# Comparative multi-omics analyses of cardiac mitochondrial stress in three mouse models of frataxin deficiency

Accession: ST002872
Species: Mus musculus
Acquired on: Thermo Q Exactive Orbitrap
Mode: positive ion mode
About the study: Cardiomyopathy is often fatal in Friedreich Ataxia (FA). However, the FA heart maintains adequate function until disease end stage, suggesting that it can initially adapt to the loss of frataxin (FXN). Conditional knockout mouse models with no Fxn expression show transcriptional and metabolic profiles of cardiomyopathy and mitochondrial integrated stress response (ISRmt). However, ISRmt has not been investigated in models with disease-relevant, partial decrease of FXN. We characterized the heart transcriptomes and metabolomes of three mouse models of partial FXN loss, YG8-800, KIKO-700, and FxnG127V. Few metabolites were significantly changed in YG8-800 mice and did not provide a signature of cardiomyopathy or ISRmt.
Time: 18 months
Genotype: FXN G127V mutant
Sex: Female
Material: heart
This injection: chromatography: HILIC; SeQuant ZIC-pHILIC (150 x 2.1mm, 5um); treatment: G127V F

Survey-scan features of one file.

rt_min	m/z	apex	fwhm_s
3.21	218.970	2.9e4	17
3.21	87.092	2.7e4	78
3.24	123.049	5.8e4	22
3.24	416.374	3.8e4	50
3.24	299.101	3.8e4	29
3.26	156.113	2.7e4	56
3.26	211.119	2.7e4	29
3.28	190.107	6.3e4	54
3.28	170.097	2.8e4	163
3.28	340.047	2.6e4	38
3.30	338.052	3.0e5	37
3.30	140.070	3.4e4	17
3.32	208.935	2.8e4	99
3.32	250.217	2.6e4	44
3.34	123.051	2.0e5	18
3.34	123.050	1.6e5	10
3.34	125.062	5.9e4	25
3.34	130.061	2.9e4	173
3.37	206.190	4.7e4	31
3.37	360.034	4.3e4	34
3.37	153.077	3.7e4	187
3.37	79.041	3.3e4	30
3.37	140.143	2.9e4	30
3.39	382.016	2.5e4	38
3.41	200.008	2.8e4	121
3.43	150.066	5.7e4	27
3.43	339.055	4.6e4	37
3.43	123.047	3.9e4	31
3.43	123.064	3.1e4	23
3.45	135.055	4.5e4	188
3.45	215.125	3.3e4	30
3.45	220.170	2.9e4	46
3.45	315.178	2.6e4	27
3.45	260.200	2.5e4	18
3.47	272.186	3.7e4	56
3.47	217.107	3.2e4	30
3.50	198.011	7.6e4	130
3.50	263.055	2.6e4	23
3.52	164.082	2.0e5	22
3.52	136.039	2.7e4	174
3.54	124.052	2.3e5	21
3.54	119.061	1.2e5	25
3.54	323.038	2.7e4	26
3.54	316.212	2.5e4	50
3.54	134.064	2.5e4	124
3.56	196.993	5.5e4	112
3.56	204.087	2.7e4	35
3.58	328.223	4.1e4	51
3.58	94.065	2.7e4	87
3.60	172.040	1.3e5	24
3.60	192.175	9.6e4	28
3.60	177.066	9.0e4	28
3.60	393.298	5.6e4	87
3.60	280.227	3.2e4	28
3.60	123.941	2.8e4	149
3.63	150.058	2.0e5	25
3.63	202.180	1.2e5	31
3.63	154.050	1.1e5	31
3.63	223.129	5.0e4	28
3.63	245.111	4.4e4	29
3.63	218.154	2.6e4	135
3.63	176.071	2.5e4	69
3.65	220.064	5.9e4	34
3.67	175.048	6.8e4	24
3.67	402.234	5.4e4	44
3.67	140.071	3.4e4	100
3.67	195.117	3.1e4	22
3.67	146.087	2.9e4	18
3.74	154.086	4.5e4	30
3.74	281.971	3.6e4	142
3.76	158.093	4.3e4	22
3.76	208.112	2.5e4	15
3.78	167.093	7.1e4	28
3.78	222.097	6.4e4	24
3.80	114.071	4.3e4	95
3.80	133.076	4.1e4	33
3.82	268.998	2.1e5	9
3.82	351.002	5.5e4	9
3.82	141.102	5.4e4	41
3.82	433.005	3.8e4	15
3.82	127.123	2.7e4	83
3.82	315.178	2.6e4	5
3.85	104.992	3.0e5	114
3.85	186.996	2.3e5	9
3.85	150.091	2.1e5	25
3.85	146.019	1.4e5	117
3.85	152.022	5.2e4	9
3.85	284.972	4.9e4	21
3.85	120.966	2.9e4	62
3.85	202.969	2.8e4	37
3.87	148.097	1.1e5	28
3.87	126.128	8.0e4	23
3.87	222.116	5.3e4	27
3.87	208.118	4.5e4	30
3.87	114.062	3.6e4	34
3.91	231.095	7.2e4	21
3.91	122.547	5.8e4	12
3.91	154.098	3.4e4	36
3.91	102.034	3.0e4	29
3.98	250.094	1.4e5	24
3.98	220.133	8.4e4	36
3.98	323.145	3.2e4	33
3.98	231.143	3.0e4	163
3.98	254.059	2.7e4	19
3.98	259.129	2.6e4	23
4.05	193.109	2.7e4	29
4.09	178.159	7.0e4	28
4.11	258.170	1.2e5	66
4.11	165.926	4.4e4	89
4.11	307.150	2.7e4	46
4.14	222.185	1.7e5	37
4.14	214.943	2.9e4	122
4.20	74.071	4.6e4	44
4.20	223.189	2.8e4	40
4.22	266.212	5.9e4	37
4.22	170.081	4.3e4	20
4.22	192.138	2.8e4	86
4.22	173.129	2.5e4	60
4.25	188.092	4.8e4	32
4.25	271.166	2.7e4	130
4.31	114.062	4.6e4	78
4.33	358.207	8.1e4	36
4.33	174.149	5.7e4	33
4.33	151.062	2.9e4	31
4.36	188.143	5.6e4	28
4.38	206.102	2.7e4	36
4.42	123.051	2.5e4	54
4.44	254.118	4.9e4	28
4.44	266.007	2.5e4	28
4.47	208.170	8.8e4	29
4.47	303.200	4.9e4	41
4.49	230.154	3.4e4	38
4.51	144.982	2.0e5	25
4.51	164.144	1.7e5	28
4.51	168.066	7.3e4	23
4.51	208.118	7.1e4	20
4.51	161.092	6.7e4	21
4.51	114.063	4.2e4	25
4.53	146.980	8.6e4	25
4.53	183.074	4.2e4	21
4.53	219.145	3.3e4	19
4.53	206.140	2.7e4	78
4.55	302.196	2.9e5	42
4.55	96.056	2.9e4	185
4.55	108.081	2.9e4	158
4.58	252.109	1.3e5	24
4.60	86.024	2.7e4	158
4.62	121.051	2.8e4	19
4.64	142.086	2.0e5	21
4.64	200.140	8.4e4	17
4.64	117.114	3.4e4	62
4.67	252.196	4.0e4	33
4.67	210.112	3.0e4	54
4.67	426.322	2.8e4	30
4.69	212.059	8.1e4	16
4.69	184.003	3.4e4	129
4.71	225.030	1.0e5	143
4.73	194.118	2.7e5	29
4.73	102.034	3.2e4	34
4.78	328.212	5.8e4	24
4.78	153.090	3.8e4	33
4.78	157.109	2.7e4	121
4.80	206.118	1.3e5	22
4.80	118.123	4.7e4	24
4.82	199.080	1.5e5	16
4.82	162.076	4.4e4	27
4.82	182.081	3.3e4	180
4.84	145.072	2.9e4	12
4.86	170.093	4.4e4	25
4.86	116.082	4.0e4	18
4.88	266.139	2.0e5	21
4.88	248.170	1.8e5	153
4.88	186.128	1.4e5	34
4.88	293.171	9.2e4	18
4.88	175.131	5.6e4	25
4.88	290.196	4.6e4	27
4.88	279.082	4.3e4	21
4.88	128.082	3.7e4	227
4.88	346.222	3.5e4	26
4.88	215.103	2.6e4	39
4.91	174.185	1.6e5	22
4.91	273.073	7.5e4	22
4.91	208.109	5.8e4	17
4.91	199.144	5.7e4	25
4.93	155.070	1.1e5	18
4.93	209.052	4.1e4	129
4.93	238.987	2.9e4	35
4.95	246.056	7.8e4	18
4.95	337.041	4.8e4	23
4.95	297.154	3.8e4	21
4.95	98.060	2.6e4	156
4.95	187.131	2.6e4	25
4.95	288.180	2.6e4	27
4.97	238.180	1.3e5	48
4.97	315.060	6.3e4	18
4.97	206.028	6.0e4	42
4.97	232.078	5.4e4	18
4.97	245.113	4.9e4	19
4.97	211.100	4.5e4	15
4.97	342.212	4.4e4	25
4.97	262.982	4.0e4	27
4.97	262.084	3.0e4	15
4.97	103.131	2.8e4	165
4.97	130.123	2.6e4	159
4.99	252.064	2.7e5	22
4.99	225.127	2.6e5	18
4.99	415.193	1.4e5	13
4.99	314.181	1.4e5	19
4.99	266.153	9.3e4	18
4.99	253.158	8.6e4	17
4.99	187.108	8.2e4	23
4.99	194.154	7.8e4	26
4.99	209.100	6.7e4	17
4.99	170.118	2.7e4	98
5.01	437.175	1.0e5	14
5.01	298.155	5.5e4	19
5.01	224.088	3.8e4	50
5.01	328.100	3.5e4	17
5.01	288.041	3.0e4	22
5.01	83.085	2.8e4	16
5.04	293.090	7.9e4	20
5.04	319.136	6.1e4	18
5.04	364.077	4.2e4	17
5.04	347.095	4.2e4	17
5.04	459.157	3.1e4	10
5.04	242.108	2.8e4	8
5.06	271.109	2.1e5	17
5.06	85.028	4.9e4	9
5.06	268.038	3.7e4	19
5.06	416.196	3.1e4	9
5.06	178.036	2.9e4	36
5.06	179.995	2.8e4	34
5.06	166.108	2.7e4	12
5.08	220.137	7.5e4	18
5.08	331.117	3.4e4	13
5.10	164.067	4.0e4	47
5.12	172.094	9.0e4	9
5.12	216.139	4.2e4	17
5.14	475.197	2.5e5	10
5.14	122.547	1.0e5	10
5.14	114.062	4.5e4	79
5.14	207.081	4.1e4	13
5.14	188.107	3.2e4	18
5.16	232.145	3.3e5	19
5.16	232.170	2.0e5	17
5.16	102.034	1.1e5	7
5.16	144.102	1.1e5	21
5.16	124.024	6.0e4	40
5.16	235.162	5.6e4	17
5.16	182.191	5.2e4	47
5.16	192.087	4.7e4	11
5.16	147.055	4.2e4	11
5.16	136.056	4.2e4	6
5.16	247.004	4.2e4	28
5.16	198.168	3.6e4	181
5.16	113.035	3.6e4	77
5.16	71.049	3.4e4	11
5.16	239.184	3.3e4	30
5.16	153.102	3.1e4	45
5.16	383.054	2.7e4	11
5.18	136.051	4.3e4	19
5.18	123.092	4.2e4	20
5.18	294.101	3.1e4	10
5.18	300.192	3.1e4	15
5.18	312.111	3.1e4	6
5.20	353.069	4.8e4	26
5.20	199.001	4.7e4	55
5.20	239.107	3.0e4	10
5.20	220.170	2.8e4	34
5.22	108.068	6.1e4	6
5.22	114.070	4.4e4	9
5.25	85.028	1.2e5	12
5.25	84.057	8.2e4	55
5.25	268.153	7.3e4	12
5.25	389.058	4.2e4	6
5.25	178.086	3.6e4	9
5.27	233.152	2.4e5	19
5.27	107.967	1.8e5	28
5.27	408.053	5.6e4	6
5.27	454.024	5.5e4	21
5.27	208.118	5.0e4	15
5.27	593.147	4.9e4	12
5.27	196.994	4.3e4	6
5.29	122.547	1.3e5	9
5.29	172.112	8.4e4	32
5.29	399.986	7.4e4	11
5.29	420.332	6.4e4	10
5.29	267.988	6.0e4	7
5.29	330.066	4.5e4	18
5.29	218.186	4.4e4	11
5.29	429.003	4.3e4	10
5.29	240.107	2.7e4	5
5.31	177.088	2.3e5	23
5.31	268.128	2.2e5	22
5.31	160.062	1.9e5	25
5.31	119.035	1.3e5	15
5.31	427.005	1.1e5	24
5.31	73.028	6.8e4	9
5.31	367.076	5.2e4	27
5.31	106.046	4.6e4	7
5.31	686.202	4.3e4	12
5.31	118.088	2.6e4	8
5.31	184.097	2.5e4	22
5.33	136.056	9.6e4	12
5.33	617.191	9.3e4	15
5.33	610.185	5.2e4	98
5.33	164.056	4.6e4	8
5.35	557.168	1.9e5	15
5.35	83.062	1.3e5	8
5.35	424.031	9.6e4	26
5.35	161.137	7.2e4	15
5.35	178.072	6.7e4	19
5.35	186.113	5.3e4	16
5.35	140.068	4.6e4	13
5.37	633.169	3.3e5	16
5.37	479.192	2.7e5	18
5.37	164.092	2.4e5	15
5.37	609.125	2.3e5	19
5.37	636.143	1.7e5	16
5.37	573.148	1.5e5	12
5.37	331.112	6.2e4	11
5.37	275.103	5.1e4	11
5.37	145.134	4.8e4	17
5.37	164.107	4.3e4	26
5.39	410.073	2.4e5	23
5.39	366.072	2.3e5	27
5.39	309.131	1.1e5	13
5.39	136.057	1.0e5	19
5.39	388.054	8.1e4	17
5.39	80.948	8.0e4	35
5.39	413.103	6.2e4	21
5.39	250.051	6.0e4	11
5.39	348.071	5.9e4	17
5.39	394.096	4.1e4	22
5.41	229.155	1.2e5	21
5.41	119.090	8.7e4	64
5.41	387.070	7.0e4	10
5.41	133.049	4.7e4	7
5.41	164.082	4.6e4	11
5.41	134.118	4.5e4	15
5.43	137.059	3.1e5	30
5.43	268.132	1.5e5	19
5.43	148.994	1.2e5	28
5.43	267.990	7.6e4	10
5.43	186.996	7.3e4	10
5.43	408.102	7.1e4	22
5.43	73.028	6.9e4	11
5.43	260.186	6.2e4	8
5.43	391.121	5.3e4	8
5.43	183.049	4.4e4	12
5.43	71.012	4.4e4	9
5.43	369.046	3.9e4	16
5.45	372.076	2.1e5	23
5.45	352.091	9.0e4	22
5.45	268.145	8.4e4	6
5.45	480.195	6.9e4	12
5.45	140.143	6.0e4	19
5.45	268.059	5.5e4	9
5.45	280.090	4.8e4	10
5.45	178.108	4.1e4	9
5.45	405.036	4.1e4	21
5.45	430.035	3.8e4	11
5.45	214.144	3.4e4	7
5.47	158.165	1.1e5	23
5.47	116.143	9.7e4	70
5.47	451.050	6.5e4	28
5.47	160.097	5.3e4	19
5.47	426.027	5.0e4	17
5.47	348.032	4.6e4	9
5.47	429.080	4.3e4	20
5.47	301.137	4.2e4	12
5.47	330.203	4.1e4	9
5.47	175.119	3.5e4	22
5.47	165.926	3.3e4	33
5.47	155.045	3.2e4	11
5.47	217.107	2.9e4	9
5.49	448.075	1.3e5	26
5.49	188.092	5.7e4	20
5.49	401.983	4.5e4	24
5.49	132.077	4.3e4	35
5.49	393.298	3.6e4	48
5.49	294.101	3.0e4	7
5.49	172.133	3.0e4	43
5.49	142.948	2.8e4	19
5.51	279.155	9.3e4	16
5.51	246.171	8.0e4	17
5.51	206.102	5.4e4	31
5.51	141.114	4.3e4	10
5.51	317.132	4.0e4	7
5.51	158.044	3.8e4	14
5.51	389.058	3.7e4	7
5.51	411.077	3.3e4	16
5.51	192.944	3.3e4	10
5.51	435.072	2.9e4	7
5.51	126.128	2.7e4	59
5.53	231.142	2.6e5	15
5.53	146.165	2.0e5	32
5.53	117.139	1.3e5	16
5.53	212.059	1.1e5	13
5.53	224.165	7.5e4	30
